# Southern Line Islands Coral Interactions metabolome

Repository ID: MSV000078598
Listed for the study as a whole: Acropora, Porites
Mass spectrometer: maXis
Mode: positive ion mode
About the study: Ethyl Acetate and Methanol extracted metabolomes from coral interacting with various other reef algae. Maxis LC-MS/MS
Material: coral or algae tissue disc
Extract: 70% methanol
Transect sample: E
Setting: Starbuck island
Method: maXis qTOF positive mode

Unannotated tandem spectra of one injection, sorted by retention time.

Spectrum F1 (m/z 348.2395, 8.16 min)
335.190:336, 317.189:559, 293.247:805, 279.097:328, 264.227:380, 253.100:403,
248.235:343, 215.135:507, 193.105:999, 183.982:365, 179.164:343, 174.128:403,
166.150:365, 151.172:425, 123.134:328, 112.133:328, 109.116:343, 96.112:328

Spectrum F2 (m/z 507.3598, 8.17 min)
505.399:999, 465.326:577, 446.403:599, 446.344:533, 418.358:544, 410.303:555,
375.274:755, 374.368:566, 323.169:566, 312.203:599, 284.333:544, 282.345:821,
192.204:544, 191.085:566, 179.094:533, 177.183:621, 123.058:599, 111.063:566

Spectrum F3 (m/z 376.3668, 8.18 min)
376.366:999, 374.417:289, 328.255:190, 317.242:203, 255.217:244, 252.961:199,
250.208:217, 245.183:194, 232.204:203, 221.147:208, 181.070:190, 134.116:203,
133.114:212, 123.138:249, 123.056:217, 119.097:181, 107.095:240, 92.067:212

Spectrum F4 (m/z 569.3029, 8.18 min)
569.302:999, 567.411:207, 566.502:312, 369.269:215, 357.235:266, 346.215:194,
317.118:257, 261.150:257, 258.304:215, 257.243:202, 233.109:202, 223.120:266,
193.146:207, 191.165:223, 149.155:223, 137.159:198, 123.058:198, 101.076:232

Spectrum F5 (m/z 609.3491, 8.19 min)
609.347:999, 592.331:232, 591.338:539, 560.360:170, 546.570:214, 531.309:246,
515.389:264, 515.302:214, 341.230:214, 313.217:177, 311.096:166, 307.240:188,
297.284:195, 295.187:174, 291.264:177, 278.213:203, 241.118:166, 133.005:181

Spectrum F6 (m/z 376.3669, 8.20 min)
376.367:999, 374.426:701, 363.363:563, 359.288:478, 347.279:489, 331.987:500,
317.256:553, 317.212:478, 307.233:553, 307.201:500, 289.196:510, 275.253:468,
221.147:638, 194.124:584, 157.122:489, 151.133:468, 135.146:489, 63.977:574

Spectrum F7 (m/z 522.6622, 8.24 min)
522.662:999, 520.460:119, 490.426:117, 488.370:114, 455.372:144, 445.314:174,
385.077:155, 351.349:128, 333.342:111, 325.233:149, 264.156:111, 248.916:141,
192.162:128, 190.151:114, 182.923:111, 150.143:133, 145.889:119, 136.098:147

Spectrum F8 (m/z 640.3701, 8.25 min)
640.364:193, 608.329:237, 607.324:162, 579.332:167, 553.344:542, 552.343:999,
551.334:350, 547.309:167, 519.326:136, 493.315:138, 449.989:123, 335.264:323,
327.192:149, 280.156:130, 277.208:136, 221.186:123, 157.130:162, 117.109:206

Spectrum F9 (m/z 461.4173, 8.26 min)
461.413:540, 459.406:999, 444.336:530, 441.402:479, 374.325:449, 373.268:418,
352.746:428, 351.263:673, 348.137:459, 345.227:428, 344.917:438, 323.677:500,
288.198:418, 249.224:449, 228.068:428, 191.093:428, 165.006:500, 127.051:510

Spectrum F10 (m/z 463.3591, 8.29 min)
463.362:999, 461.366:652, 461.324:545, 443.392:413, 416.357:421, 397.789:520,
385.179:371, 359.197:429, 326.156:396, 285.259:371, 271.190:396, 265.176:380,
235.168:380, 235.125:355, 221.280:396, 208.013:371, 180.144:363, 131.017:388

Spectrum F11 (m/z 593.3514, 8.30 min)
593.351:999, 591.344:107, 590.450:118, 535.335:87, 533.329:57, 530.437:66,
528.540:62, 384.878:58, 377.282:85, 367.226:65, 351.301:58, 339.416:62,
336.255:56, 277.203:68, 207.126:60, 204.238:60, 178.138:55, 132.095:57

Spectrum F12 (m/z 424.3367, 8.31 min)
421.312:413, 373.179:413, 362.384:355, 331.261:429, 313.242:710, 309.213:363,
296.233:537, 295.230:999, 235.217:396, 215.173:487, 209.117:421, 165.131:347,
165.093:339, 149.113:380, 133.119:363, 124.967:405, 107.103:429, 73.092:396

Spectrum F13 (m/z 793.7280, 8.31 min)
790.684:428, 549.258:339, 428.021:321, 423.327:291, 409.366:297, 406.348:518,
401.366:285, 363.350:363, 352.297:315, 266.206:440, 251.217:303, 250.211:547,
236.185:285, 221.200:999, 220.194:529, 208.189:315, 206.183:291, 139.134:357

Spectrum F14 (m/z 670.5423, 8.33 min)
670.535:999, 668.463:445, 621.509:672, 615.534:463, 429.830:427, 391.379:427,
366.751:436, 358.376:481, 355.923:481, 337.245:581, 302.741:445, 299.250:427,
280.172:527, 244.201:481, 177.139:427, 151.169:427, 109.110:427, 108.100:881

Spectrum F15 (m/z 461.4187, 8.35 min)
461.421:999, 459.390:454, 459.323:281, 443.406:697, 395.858:270, 373.391:950,
371.290:297, 352.249:297, 345.271:265, 331.186:254, 319.273:281, 302.087:270,
261.172:275, 256.127:254, 251.147:286, 206.115:275, 124.849:281, 123.058:416

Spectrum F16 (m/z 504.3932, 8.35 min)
504.396:999, 502.734:165, 502.454:262, 501.458:441, 458.345:172, 445.371:229,
444.366:316, 443.404:249, 389.209:178, 331.212:209, 301.245:259, 295.225:158,
254.169:276, 245.944:158, 236.159:417, 233.161:168, 190.152:161, 111.128:188

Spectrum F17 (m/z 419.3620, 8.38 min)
419.360:631, 417.314:757, 417.259:473, 361.328:473, 349.170:536, 331.260:757,
313.244:999, 298.149:589, 297.275:473, 295.229:715, 235.959:515, 207.124:473,
193.102:473, 191.121:452, 171.087:505, 164.939:589, 147.093:463, 123.131:599

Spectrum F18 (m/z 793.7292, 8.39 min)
409.288:124, 409.252:128, 408.360:164, 405.279:140, 363.357:146, 362.349:315,
266.207:610, 263.245:133, 251.212:189, 250.243:128, 250.211:866, 236.191:225,
222.207:185, 221.202:999, 220.195:189, 162.045:128, 121.079:133, 120.849:130

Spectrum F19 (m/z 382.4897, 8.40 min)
333.254:328, 331.288:343, 331.254:507, 314.251:351, 313.246:882, 298.290:351,
295.230:999, 274.695:328, 253.180:320, 203.202:343, 200.803:328, 188.174:367,
163.132:406, 133.117:336, 123.131:851, 121.114:367, 102.879:492, 98.115:328

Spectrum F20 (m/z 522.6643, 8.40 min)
522.668:999, 520.436:157, 443.535:128, 391.383:141, 361.279:194, 313.234:120,
306.253:133, 258.314:123, 231.111:118, 224.117:120, 221.147:154, 189.082:120,
166.074:120, 165.187:120, 124.138:160, 121.116:160, 109.114:118, 97.076:217

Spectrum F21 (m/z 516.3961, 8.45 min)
516.397:999, 513.397:63, 458.367:75, 457.365:101, 456.369:244, 431.375:125,
404.250:221, 344.225:152, 322.257:70, 266.172:323, 249.164:74, 248.159:361,
230.147:107, 226.196:67, 220.164:141, 202.146:164, 187.130:71, 163.170:65

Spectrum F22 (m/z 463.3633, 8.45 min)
463.359:999, 461.449:193, 461.417:494, 461.361:324, 461.350:235, 441.329:197,
421.355:197, 407.350:197, 403.373:301, 352.125:189, 351.225:401, 315.267:197,
307.170:251, 279.194:189, 250.183:193, 198.126:193, 178.122:544, 135.095:347

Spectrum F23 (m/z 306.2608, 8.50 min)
304.344:280, 289.223:269, 280.265:269, 266.224:228, 247.198:310, 234.147:228,
230.140:280, 202.150:228, 201.192:251, 178.123:999, 175.175:228, 171.114:625,
162.111:304, 157.120:298, 135.148:298, 135.104:333, 121.086:409, 77.977:275

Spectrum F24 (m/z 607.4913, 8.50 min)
607.495:999, 605.478:704, 604.468:459, 604.433:393, 449.326:483, 395.703:401,
365.304:426, 342.212:475, 327.267:573, 305.179:426, 299.199:393, 263.157:385,
203.162:385, 179.122:401, 178.123:852, 165.123:418, 133.119:393, 107.101:459

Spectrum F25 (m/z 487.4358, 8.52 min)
487.435:999, 485.422:467, 484.384:270, 431.322:220, 394.841:206, 374.226:243,
367.339:211, 333.320:238, 332.285:206, 277.105:206, 275.114:215, 234.116:238,
221.183:243, 178.117:261, 161.087:215, 136.140:234, 133.101:206, 117.085:211

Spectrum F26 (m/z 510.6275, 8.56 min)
508.608:999, 508.405:377, 507.848:283, 507.407:316, 373.364:266, 339.288:261,
306.208:266, 286.344:266, 282.347:682, 277.139:305, 268.331:439, 258.309:533,
254.316:477, 253.214:294, 237.110:278, 181.126:289, 151.174:372, 114.142:261

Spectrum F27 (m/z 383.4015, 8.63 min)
381.249:494, 219.236:810, 202.173:683, 199.174:652, 191.085:505, 175.194:568,
163.997:473, 163.172:662, 159.134:999, 157.126:484, 149.154:568, 147.134:547,
135.136:589, 133.118:484, 121.079:505, 109.115:957, 95.096:631, 93.088:473

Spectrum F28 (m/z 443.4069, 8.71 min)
443.406:999, 441.402:763, 441.362:230, 422.418:225, 373.358:214, 356.738:319,
347.276:225, 281.193:246, 279.170:241, 265.160:230, 238.147:214, 208.252:241,
207.102:261, 179.125:230, 175.091:209, 166.112:230, 133.124:214, 107.099:335

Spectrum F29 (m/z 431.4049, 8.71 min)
431.409:999, 429.305:490, 414.317:307, 404.318:353, 376.327:340, 328.295:287,
293.214:313, 242.139:307, 239.895:333, 226.993:320, 223.120:300, 217.199:398,
207.024:294, 201.107:353, 158.982:509, 147.142:281, 135.133:320, 130.176:307

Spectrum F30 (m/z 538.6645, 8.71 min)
538.663:724, 536.682:999, 536.391:170, 388.275:163, 286.349:380, 284.343:181,
282.348:438, 281.186:170, 281.149:174, 279.130:170, 277.159:203, 256.291:268,
213.039:181, 149.151:181, 141.054:159, 138.154:199, 135.135:199, 115.093:159

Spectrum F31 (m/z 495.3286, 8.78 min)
495.326:999, 493.318:218, 436.371:140, 406.378:126, 382.348:131, 355.175:145,
333.363:129, 293.027:137, 285.333:131, 270.338:129, 230.950:165, 227.035:134,
226.977:193, 208.171:162, 195.095:129, 155.167:129, 139.129:134, 137.152:145

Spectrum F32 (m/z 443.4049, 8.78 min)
443.409:791, 441.423:999, 405.439:271, 398.380:323, 385.358:300, 358.353:271,
349.203:243, 286.218:260, 285.172:260, 258.311:254, 243.131:266, 193.113:289,
137.108:254, 123.134:260, 111.147:243, 109.112:277, 68.052:243, 47.046:266

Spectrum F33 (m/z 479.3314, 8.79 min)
479.325:532, 477.382:516, 403.254:344, 390.356:360, 345.128:360, 322.253:442,
292.312:352, 281.139:352, 258.310:622, 255.323:802, 254.314:999, 209.253:352,
176.059:369, 172.135:336, 151.169:336, 139.127:410, 123.056:393, 98.120:491

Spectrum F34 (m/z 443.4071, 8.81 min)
443.410:707, 441.419:999, 437.236:263, 429.315:245, 387.342:257, 371.336:234,
350.283:275, 335.314:257, 335.263:234, 333.316:257, 303.292:245, 193.046:269,
191.203:345, 189.189:245, 173.155:321, 170.037:304, 158.987:310, 149.152:228

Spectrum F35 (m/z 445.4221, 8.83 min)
445.422:999, 443.408:520, 431.322:83, 387.330:96, 375.390:79, 307.267:90,
253.142:90, 234.150:81, 192.091:83, 188.141:103, 185.074:81, 179.130:83,
170.107:85, 161.122:96, 156.084:83, 153.074:79, 151.167:83, 109.114:77

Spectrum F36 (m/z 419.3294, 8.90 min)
419.324:999, 417.393:275, 417.349:461, 417.302:480, 401.360:288, 353.280:288,
347.238:314, 277.175:256, 226.984:275, 223.096:333, 221.183:256, 163.091:275,
158.994:301, 158.977:275, 140.091:288, 117.066:307, 106.096:275, 105.087:288

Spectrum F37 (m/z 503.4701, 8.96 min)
503.471:999, 501.464:408, 486.457:384, 485.463:400, 483.403:336, 457.349:336,
446.424:352, 445.330:336, 417.427:424, 415.452:464, 335.103:400, 279.117:616,
261.275:480, 229.833:480, 201.186:352, 191.091:344, 179.133:480, 163.175:360

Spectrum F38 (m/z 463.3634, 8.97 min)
463.366:999, 461.418:220, 461.384:280, 461.347:128, 423.377:360, 417.426:147,
403.298:125, 399.275:123, 373.394:145, 353.238:159, 352.221:186, 351.220:360,
326.796:130, 266.799:133, 167.096:128, 155.088:181, 123.065:130, 81.998:162

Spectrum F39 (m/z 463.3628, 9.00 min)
463.361:999, 461.418:327, 402.307:251, 375.367:204, 372.868:246, 352.223:218,
351.228:350, 331.197:204, 307.281:265, 290.195:223, 275.167:213, 243.168:194,
221.144:204, 217.175:194, 165.208:213, 153.074:213, 123.134:199, 93.057:232

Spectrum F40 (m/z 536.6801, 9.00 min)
536.681:999, 534.488:165, 533.441:207, 520.641:148, 495.329:190, 293.173:119,
286.343:177, 269.106:134, 268.300:119, 249.220:129, 249.167:122, 226.978:139,
204.164:119, 185.050:124, 162.159:129, 151.054:143, 133.125:143, 47.913:146

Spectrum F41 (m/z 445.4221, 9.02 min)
445.422:999, 443.414:469, 443.284:280, 427.397:251, 389.271:181, 385.321:189,
351.342:185, 291.198:206, 275.207:177, 236.201:193, 219.127:185, 207.087:185,
203.142:218, 202.125:222, 192.127:197, 181.145:197, 165.185:181, 126.086:173

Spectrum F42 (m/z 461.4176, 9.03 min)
461.416:999, 459.480:532, 459.437:557, 459.389:606, 427.416:352, 402.439:401,
319.268:352, 309.137:418, 307.271:360, 307.184:450, 266.140:475, 239.094:401,
233.222:410, 233.182:344, 193.110:843, 181.209:377, 166.102:360, 135.099:467

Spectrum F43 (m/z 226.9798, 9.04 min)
225.172:474, 225.152:448, 225.131:563, 199.153:538, 183.990:359, 163.170:615,
159.087:205, 138.056:743, 137.110:999, 133.989:461, 133.117:563, 114.971:538,
113.075:371, 101.008:64, 95.059:410

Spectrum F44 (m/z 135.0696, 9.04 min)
121.102:666, 120.095:999, 119.071:369, 107.072:378, 106.104:333, 106.080:441,
102.055:486

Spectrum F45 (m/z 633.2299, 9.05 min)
633.233:999, 631.499:358, 629.575:268, 503.341:242, 483.416:279, 445.427:242,
421.364:247, 419.364:252, 349.322:242, 333.320:258, 329.290:268, 293.211:647,
291.264:237, 266.173:237, 261.175:258, 246.188:284, 226.979:731, 137.113:258

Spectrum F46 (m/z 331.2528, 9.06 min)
331.251:999, 309.144:652, 303.355:250, 301.157:694, 289.226:236, 277.172:513,
273.184:611, 232.141:250, 200.126:416, 187.171:555, 177.077:527, 172.995:541,
151.133:652, 149.040:375, 137.115:694, 129.013:569, 123.094:500, 101.072:444

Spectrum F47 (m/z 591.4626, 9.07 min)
591.469:999, 589.590:136, 589.515:195, 589.484:244, 528.518:122, 527.521:146,
496.395:134, 482.590:122, 431.400:122, 419.299:129, 399.267:124, 385.308:136,
375.367:127, 306.218:149, 299.348:219, 298.346:266, 295.187:127, 108.098:124

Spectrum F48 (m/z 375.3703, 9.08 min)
373.329:659, 373.275:859, 361.219:919, 359.269:759, 333.338:779, 319.202:999,
317.168:699, 293.204:759, 291.186:879, 277.205:839, 277.174:779, 265.153:639,
263.206:959, 237.181:659, 209.137:859, 179.099:799, 123.129:639, 90.984:699

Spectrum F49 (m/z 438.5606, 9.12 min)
429.278:856, 421.282:785, 384.460:821, 377.320:750, 363.340:732, 350.659:767,
341.219:999, 281.166:803, 251.122:856, 234.107:928, 233.155:714, 215.165:875,
179.152:999, 179.128:732, 164.058:856, 159.140:732, 150.151:750, 95.096:875

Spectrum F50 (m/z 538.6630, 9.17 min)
538.661:522, 536.685:548, 535.938:60, 535.445:76, 520.648:65, 513.376:64,
497.366:234, 496.366:598, 495.365:999, 467.050:62, 426.281:67, 286.348:59,
282.351:123, 261.172:87, 236.157:119, 177.154:64, 123.136:63, 82.101:60

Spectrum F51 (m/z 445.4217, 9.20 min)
445.424:999, 443.360:644, 433.673:376, 427.305:333, 404.302:348, 387.338:333,
373.349:333, 359.352:333, 311.153:369, 231.156:326, 223.168:413, 221.141:348,
207.153:478, 149.128:340, 136.091:333, 123.063:405, 121.119:340, 95.063:405

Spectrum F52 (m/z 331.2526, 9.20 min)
331.254:999, 329.230:183, 323.255:169, 274.286:169, 259.897:164, 247.167:203,
197.074:169, 187.195:236, 173.153:208, 163.137:183, 161.044:159, 147.132:208,
145.015:227, 143.106:193, 137.108:217, 123.096:212, 113.071:174, 91.065:217

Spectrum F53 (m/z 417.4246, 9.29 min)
417.422:999, 415.408:672, 413.908:270, 403.342:270, 375.274:283, 359.194:308,
331.237:308, 307.180:295, 291.193:295, 275.194:320, 275.164:308, 259.172:276,
221.159:308, 217.064:377, 207.193:415, 177.186:352, 143.075:333, 111.101:289

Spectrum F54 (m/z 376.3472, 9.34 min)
321.232:500, 319.159:527, 317.242:513, 281.169:527, 277.204:513, 251.157:648,
233.140:513, 216.202:999, 209.137:554, 198.222:716, 189.172:567, 177.074:608,
171.150:567, 170.117:500, 163.087:648, 161.112:513, 151.091:554, 111.134:635

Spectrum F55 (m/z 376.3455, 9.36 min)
374.199:881, 319.231:796, 305.303:661, 279.227:999, 263.167:864, 261.153:627,
245.177:728, 237.147:678, 225.197:864, 221.147:643, 212.917:932, 185.118:711,
167.129:678, 151.169:762, 151.089:643, 137.115:779, 111.099:949, 109.114:762

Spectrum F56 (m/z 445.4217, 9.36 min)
445.420:999, 443.410:387, 403.366:277, 399.283:251, 397.384:246, 388.263:241,
387.300:282, 375.224:298, 360.351:403, 359.352:241, 317.143:282, 291.264:377,
233.133:246, 171.142:324, 162.023:256, 158.983:235, 137.078:256, 109.119:246

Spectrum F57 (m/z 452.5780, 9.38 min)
450.440:619, 352.271:734, 337.234:544, 317.983:696, 309.701:645, 275.313:721,
251.154:531, 240.259:607, 235.275:670, 215.153:619, 193.110:569, 162.083:569,
147.141:569, 143.135:569, 137.146:708, 114.102:999, 111.128:696, 111.103:569

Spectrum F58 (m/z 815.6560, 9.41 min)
815.645:999, 813.702:367, 706.373:206, 641.668:215, 619.828:318, 529.332:220,
498.953:206, 460.902:251, 429.156:215, 355.120:211, 334.407:242, 325.215:246,
312.925:202, 264.716:278, 188.122:264, 187.119:206, 159.125:197, 99.095:237

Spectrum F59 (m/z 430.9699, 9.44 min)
429.428:882, 429.375:632, 411.414:585, 393.142:413, 390.419:406, 373.349:484,
371.263:491, 365.156:406, 303.199:382, 259.281:351, 249.217:375, 245.183:382,
226.978:999, 194.154:351, 189.183:343, 161.044:421, 158.982:624, 123.140:367

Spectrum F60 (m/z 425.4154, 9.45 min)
425.415:999, 365.380:123, 336.255:123, 331.234:163, 326.185:148, 290.185:120,
263.161:120, 217.930:137, 208.189:148, 179.160:128, 173.153:123, 163.061:137,
141.153:126, 133.119:128, 125.031:120, 123.133:128, 121.119:157, 109.110:123

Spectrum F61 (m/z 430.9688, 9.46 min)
429.432:465, 429.368:485, 429.318:428, 414.163:220, 393.401:224, 371.263:306,
283.132:208, 281.169:200, 280.206:216, 263.109:220, 261.191:322, 256.127:232,
241.953:196, 226.980:681, 199.173:212, 161.122:224, 158.984:999, 83.872:224

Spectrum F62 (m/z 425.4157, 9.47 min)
425.414:999, 296.183:215, 251.195:230, 241.192:235, 235.160:225, 233.103:220,
231.220:250, 222.942:245, 210.100:225, 181.110:235, 179.099:225, 178.109:235,
171.100:358, 157.127:264, 137.144:211, 135.097:211, 123.134:211, 123.094:206

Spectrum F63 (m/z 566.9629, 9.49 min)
565.457:257, 564.457:312, 563.426:218, 548.654:173, 521.648:267, 520.650:719,
411.320:177, 389.394:170, 314.342:164, 310.244:173, 298.349:161, 282.353:334,
271.301:173, 265.288:276, 256.306:170, 226.980:999, 158.984:382, 158.092:177

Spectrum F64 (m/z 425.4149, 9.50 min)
425.414:999, 357.180:100, 337.165:98, 333.251:87, 251.154:89, 237.178:96,
235.131:89, 218.939:87, 208.100:114, 191.198:102, 191.091:93, 189.117:102,
184.160:87, 157.125:114, 157.060:114, 147.132:98, 123.109:104, 109.119:91

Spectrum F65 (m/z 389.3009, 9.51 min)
389.301:999, 387.285:309, 387.244:186, 343.266:182, 341.237:204, 332.260:195,
323.258:209, 321.168:232, 303.237:191, 288.191:182, 273.196:186, 261.143:182,
233.174:186, 233.140:195, 214.156:223, 210.097:200, 175.091:191, 161.117:250

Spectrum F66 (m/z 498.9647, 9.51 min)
497.430:226, 497.342:300, 497.294:312, 496.560:247, 496.386:358, 496.352:407,
496.031:206, 482.515:259, 478.557:288, 421.343:197, 386.238:197, 310.209:210,
287.918:193, 227.980:210, 226.979:987, 195.121:189, 158.984:999, 157.142:243

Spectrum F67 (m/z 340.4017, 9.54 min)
340.403:999, 338.385:59, 303.667:79, 296.334:62, 251.172:59, 238.787:62,
227.170:57, 225.182:57, 209.113:89, 199.159:59, 191.206:62, 159.142:74,
137.152:61, 137.075:64, 123.134:69, 121.114:135, 114.115:74, 100.086:84

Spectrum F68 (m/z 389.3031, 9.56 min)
389.302:999, 387.285:194, 387.201:134, 372.257:119, 369.272:119, 347.313:172,
333.160:131, 332.935:122, 261.188:140, 219.165:131, 195.101:144, 184.909:115,
179.085:144, 179.056:131, 165.146:128, 133.080:131, 109.114:131, 101.070:131

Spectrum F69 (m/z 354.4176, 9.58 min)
313.372:428, 299.350:387, 289.223:408, 285.336:459, 285.182:408, 284.331:999,
217.125:438, 165.082:540, 159.174:387, 159.135:469, 158.172:469, 153.111:408,
151.164:459, 123.131:418, 113.075:408, 109.116:520, 107.097:408, 89.950:449

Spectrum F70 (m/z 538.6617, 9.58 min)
538.660:999, 536.679:815, 520.644:154, 498.468:71, 479.459:74, 382.099:81,
309.207:70, 306.250:71, 282.350:173, 254.313:118, 206.217:79, 195.123:71,
186.108:71, 179.157:73, 151.147:87, 149.155:73, 145.118:78, 134.000:81

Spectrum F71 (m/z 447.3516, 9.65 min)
447.353:999, 445.424:303, 445.390:255, 445.331:356, 389.319:144, 375.332:121,
374.072:121, 363.314:124, 358.290:121, 319.191:126, 305.223:136, 303.230:119,
273.180:116, 195.096:154, 189.153:124, 165.151:116, 159.165:129, 123.098:134

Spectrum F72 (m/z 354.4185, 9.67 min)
286.333:308, 285.339:410, 284.334:999, 278.293:274, 275.187:376, 273.137:342,
268.326:308, 247.170:390, 212.821:280, 184.095:315, 163.129:335, 149.128:267,
138.145:335, 133.115:260, 123.132:260, 111.096:322, 110.119:274, 99.065:404

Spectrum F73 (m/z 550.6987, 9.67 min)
550.698:999, 548.641:80, 548.530:82, 548.431:136, 547.546:85, 493.371:88,
435.253:98, 313.220:110, 303.202:78, 293.173:86, 263.161:120, 249.214:74,
229.124:85, 205.213:75, 184.917:85, 164.140:75, 111.130:82, 97.114:80

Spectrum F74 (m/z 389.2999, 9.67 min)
389.301:999, 344.263:95, 329.313:136, 303.240:112, 293.262:112, 255.153:105,
251.154:102, 215.150:124, 215.118:114, 205.138:117, 205.047:121, 191.090:105,
185.004:128, 172.028:102, 126.149:124, 125.034:100, 110.119:112, 110.085:95
